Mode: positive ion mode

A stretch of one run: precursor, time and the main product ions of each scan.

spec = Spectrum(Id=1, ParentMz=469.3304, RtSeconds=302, Mz=[200.952, 216.921, 218.898, 220.931, 226.949, 239.152, 244.944, 283.174, 288.918, 294.925, 326.288, 330.905, 376.915, 469.329], rel_int=[33, 21, 12, 13, 18, 19, 10, 45, 10, 10, 8, 11, 9, 100])

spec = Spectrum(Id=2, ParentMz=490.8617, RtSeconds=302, Mz=[198.955, 209.141, 215.141, 216.924, 218.053, 226.952, 274.938, 288.920, 331.925, 353.834, 354.004, 356.906, 364.884, 422.864], rel_int=[22, 16, 22, 45, 16, 100, 20, 91, 20, 23, 16, 37, 24, 21])

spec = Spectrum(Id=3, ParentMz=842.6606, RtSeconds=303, Mz=[226.953, 242.923, 272.939, 294.949, 336.925, 362.924, 372.887, 430.890, 430.918, 432.920, 437.189, 520.331, 779.813, 842.661], rel_int=[23, 3, 3, 3, 2, 3, 2, 2, 3, 3, 3, 2, 3, 100])

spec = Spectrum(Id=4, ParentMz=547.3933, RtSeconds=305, Mz=[198.952, 226.954, 273.940, 294.938, 298.349, 305.139, 306.140, 323.150, 340.954, 350.777, 385.178, 400.948, 465.875, 472.831], rel_int=[6, 15, 8, 4, 5, 100, 21, 24, 5, 5, 6, 6, 5, 5])

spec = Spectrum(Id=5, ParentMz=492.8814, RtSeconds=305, Mz=[220.936, 225.917, 226.938, 226.956, 244.900, 283.177, 288.905, 288.921, 288.937, 288.950, 300.930, 302.901, 356.916, 439.079], rel_int=[24, 17, 17, 35, 14, 21, 34, 100, 25, 18, 13, 13, 17, 12])

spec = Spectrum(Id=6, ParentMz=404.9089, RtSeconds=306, Mz=[195.116, 200.951, 204.991, 246.950, 252.912, 262.214, 269.952, 276.947, 284.944, 321.945, 347.990, 360.319, 361.389, 384.841], rel_int=[34, 100, 16, 16, 16, 16, 28, 16, 15, 15, 18, 54, 17, 16])

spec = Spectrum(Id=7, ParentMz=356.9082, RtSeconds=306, Mz=[196.979, 202.964, 203.071, 220.934, 222.865, 232.081, 235.210, 240.978, 248.908, 287.010, 288.916, 321.319, 338.338, 339.326], rel_int=[19, 19, 18, 95, 26, 20, 23, 20, 18, 19, 100, 18, 24, 18])

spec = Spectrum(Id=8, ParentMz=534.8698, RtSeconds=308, Mz=[194.935, 198.954, 226.953, 254.978, 256.975, 262.958, 272.901, 288.929, 329.226, 330.841, 330.909, 338.952, 465.213, 491.858], rel_int=[58, 47, 100, 28, 33, 25, 27, 30, 30, 27, 46, 31, 28, 39])

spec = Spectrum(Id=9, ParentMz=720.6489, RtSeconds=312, Mz=[226.950, 242.928, 246.945, 288.912, 288.928, 294.937, 331.919, 362.923, 379.912, 388.892, 390.915, 408.919, 502.916, 720.650], rel_int=[39, 7, 5, 7, 5, 5, 5, 10, 5, 4, 4, 7, 5, 100])

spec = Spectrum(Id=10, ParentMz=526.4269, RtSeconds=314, Mz=[194.942, 226.950, 255.910, 265.080, 283.179, 302.003, 327.203, 334.933, 389.869, 402.904, 413.920, 508.917, 509.397, 526.421], rel_int=[18, 52, 15, 15, 13, 12, 100, 14, 16, 14, 14, 14, 13, 44])

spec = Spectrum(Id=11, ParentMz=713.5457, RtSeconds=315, Mz=[226.951, 272.941, 295.921, 303.228, 303.293, 304.230, 415.300, 433.306, 433.365, 434.316, 484.849, 524.841, 713.543, 713.551], rel_int=[45, 9, 7, 100, 7, 40, 7, 41, 9, 23, 7, 7, 49, 45])

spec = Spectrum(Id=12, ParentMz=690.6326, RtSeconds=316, Mz=[200.949, 220.939, 225.055, 226.944, 226.952, 226.973, 267.919, 272.939, 272.949, 288.920, 300.914, 322.959, 362.928, 690.639], rel_int=[13, 11, 13, 52, 64, 13, 14, 17, 12, 18, 14, 12, 26, 100])

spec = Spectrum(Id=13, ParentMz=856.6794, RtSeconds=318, Mz=[216.925, 226.949, 226.972, 242.923, 288.923, 362.916, 408.925, 447.907, 536.848, 549.876, 592.893, 718.847, 790.919, 856.679], rel_int=[4, 25, 3, 3, 5, 4, 3, 3, 5, 4, 4, 3, 3, 100])

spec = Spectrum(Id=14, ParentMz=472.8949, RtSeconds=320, Mz=[200.952, 200.971, 210.907, 222.875, 226.895, 226.954, 262.926, 270.981, 278.899, 288.923, 294.921, 413.260, 457.858, 471.323], rel_int=[100, 17, 16, 19, 16, 16, 21, 38, 23, 52, 36, 19, 16, 22])

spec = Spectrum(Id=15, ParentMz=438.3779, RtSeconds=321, Mz=[220.934, 226.949, 232.903, 239.149, 239.168, 244.947, 288.924, 302.889, 304.902, 306.140, 322.888, 331.923, 371.162, 409.944], rel_int=[21, 12, 11, 100, 17, 12, 11, 10, 9, 18, 16, 10, 13, 10])

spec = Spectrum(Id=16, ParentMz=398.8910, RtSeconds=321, Mz=[194.940, 204.914, 216.030, 242.897, 247.008, 256.914, 262.924, 294.895, 298.956, 302.912, 305.926, 320.880, 332.902, 382.361], rel_int=[25, 24, 17, 18, 16, 17, 100, 17, 22, 19, 29, 20, 17, 17])

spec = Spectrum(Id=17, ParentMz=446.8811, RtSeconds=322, Mz=[220.939, 226.951, 242.924, 242.949, 243.939, 245.051, 246.119, 310.976, 320.923, 322.893, 363.853, 371.199, 381.093, 400.891], rel_int=[28, 100, 30, 21, 24, 22, 20, 22, 28, 21, 20, 23, 20, 23])

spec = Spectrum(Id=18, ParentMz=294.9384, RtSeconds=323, Mz=[210.933, 214.107, 221.120, 223.025, 225.051, 226.055, 226.953, 227.057, 227.083, 236.074, 237.037, 249.183, 262.906, 293.194], rel_int=[23, 17, 20, 26, 37, 17, 100, 44, 20, 22, 23, 20, 19, 20])

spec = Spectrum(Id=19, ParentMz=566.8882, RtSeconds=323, Mz=[200.953, 200.958, 200.961, 208.911, 226.952, 254.948, 282.277, 288.920, 362.926, 371.226, 430.845, 430.923, 430.940, 477.825], rel_int=[11, 17, 11, 9, 100, 8, 8, 11, 55, 13, 12, 12, 11, 9])

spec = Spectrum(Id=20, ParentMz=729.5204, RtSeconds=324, Mz=[198.962, 204.956, 226.954, 226.974, 246.942, 288.920, 362.929, 394.309, 430.908, 430.924, 498.905, 538.873, 655.540, 729.515], rel_int=[17, 14, 100, 27, 14, 13, 13, 14, 17, 14, 18, 13, 28, 64])

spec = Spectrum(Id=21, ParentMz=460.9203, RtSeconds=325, Mz=[198.957, 198.971, 200.949, 201.957, 226.952, 242.924, 256.969, 295.763, 334.939, 346.131, 347.867, 364.934, 429.258, 458.366], rel_int=[62, 20, 28, 28, 100, 28, 32, 21, 21, 21, 21, 21, 26, 21])

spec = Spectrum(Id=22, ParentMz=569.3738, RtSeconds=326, Mz=[198.957, 200.958, 226.953, 294.939, 301.009, 301.014, 362.924, 371.226, 376.918, 430.900, 430.915, 458.856, 500.902, 569.372], rel_int=[19, 16, 100, 35, 15, 21, 20, 45, 17, 20, 17, 16, 21, 77])

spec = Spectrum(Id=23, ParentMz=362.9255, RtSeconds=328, Mz=[216.898, 219.929, 220.897, 226.948, 226.970, 227.913, 227.958, 256.130, 294.919, 295.943, 307.289, 319.231, 336.933, 361.180], rel_int=[37, 17, 17, 100, 25, 20, 23, 18, 18, 18, 18, 20, 24, 18])

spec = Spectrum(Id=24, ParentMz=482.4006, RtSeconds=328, Mz=[198.957, 226.952, 250.931, 255.917, 280.888, 281.168, 283.178, 283.227, 284.179, 304.889, 304.898, 346.885, 423.313, 480.212], rel_int=[14, 20, 10, 10, 29, 10, 100, 21, 22, 11, 12, 29, 10, 16])

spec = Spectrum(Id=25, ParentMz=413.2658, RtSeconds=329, Mz=[195.121, 209.116, 222.956, 226.945, 239.154, 286.945, 301.142, 302.137, 305.106, 352.238, 374.938, 384.923, 395.368, 413.269], rel_int=[21, 14, 14, 23, 14, 17, 21, 14, 14, 17, 15, 19, 15, 100])

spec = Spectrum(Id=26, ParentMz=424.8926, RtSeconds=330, Mz=[195.126, 220.934, 226.948, 239.135, 239.148, 240.157, 245.120, 288.924, 298.793, 330.918, 331.920, 357.147, 363.258, 365.874], rel_int=[15, 44, 17, 13, 34, 9, 27, 100, 8, 9, 13, 9, 10, 7])

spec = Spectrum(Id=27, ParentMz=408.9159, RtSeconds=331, Mz=[195.122, 226.956, 251.180, 272.948, 272.952, 273.065, 273.955, 276.966, 279.144, 279.161, 292.990, 312.040, 339.245, 341.862], rel_int=[100, 15, 14, 47, 45, 13, 11, 14, 10, 16, 10, 12, 10, 13])

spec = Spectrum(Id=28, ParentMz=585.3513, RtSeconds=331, Mz=[198.971, 226.953, 242.927, 262.947, 288.927, 313.276, 362.918, 371.221, 378.898, 461.731, 482.865, 544.912, 559.959, 585.353], rel_int=[16, 100, 35, 15, 40, 24, 53, 30, 23, 15, 17, 17, 14, 20])

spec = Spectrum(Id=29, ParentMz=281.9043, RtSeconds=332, Mz=[196.918, 197.007, 201.047, 202.070, 203.071, 213.030, 219.048, 238.052, 249.947, 250.175, 250.212, 279.092, 280.098, 280.129], rel_int=[16, 16, 15, 29, 80, 14, 25, 15, 15, 73, 31, 24, 100, 23])

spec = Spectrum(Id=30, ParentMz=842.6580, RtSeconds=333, Mz=[200.958, 226.950, 226.978, 242.928, 430.912, 441.881, 442.980, 465.219, 482.875, 659.586, 730.818, 733.931, 833.542, 842.667], rel_int=[10, 100, 22, 17, 18, 11, 9, 15, 10, 13, 10, 8, 12, 66])
